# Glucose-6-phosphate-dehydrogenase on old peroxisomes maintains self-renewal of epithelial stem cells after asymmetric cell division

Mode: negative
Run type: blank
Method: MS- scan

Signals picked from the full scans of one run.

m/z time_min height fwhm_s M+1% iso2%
462.800 1.50 3.5e2 11 - -
641.400 2.76 1.4e3 17 - -
621.200 2.76 4.5e2 20 - -
553.200 2.99 1.5e3 34 - -
585.100 3.04 6.6e2 17 - -
971.600 3.08 5.9e2 17 - -
575.400 4.02 3.0e2 20 - -
520.800 4.72 3.3e2 20 - -
520.800 5.98 6.5e2 11 - -
401.000 7.80 3.1e2 14 - -
520.800 9.58 6.4e2 70 - -
782.600 11.03 3.6e4 20 39 8
850.600 11.12 3.3e3 25 58 -
918.600 11.17 1.1e3 17 - -
642.400 11.78 3.5e3 20 - -
797.600 11.82 1.4e4 36 55 15
782.600 12.06 1.2e3 20 - -
742.600 12.57 6.1e2 17 - -
644.600 13.18 4.2e2 20 - -
782.700 13.37 4.3e2 36 - -
588.800 13.64 5.3e2 34 - -
643.600 15.05 3.8e2 14 - -
588.800 15.75 6.5e2 25 - -
452.800 16.07 6.9e2 42 - -
452.800 16.64 7.4e2 17 - -
520.800 18.79 1.1e3 36 - -
578.800 19.77 4.3e2 25 - -
442.800 20.19 5.0e2 28 - -
589.000 21.07 5.6e2 20 - -
578.800 22.34 5.9e2 14 - -
442.800 23.09 5.2e2 25 - -
402.000 23.09 4.1e2 25 - -
646.800 23.36 5.5e2 20 - -
510.800 23.79 5.5e2 14 - -
510.800 24.39 5.0e2 20 - -
588.800 24.91 1.7e3 39 - -
578.800 25.05 9.4e2 76 - -
442.800 25.28 8.2e2 25 - -
588.800 25.75 1.7e3 20 - -
588.800 26.50 2.5e3 17 - -
604.800 26.59 1.5e3 22 - -
412.000 26.78 8.2e2 36 - -
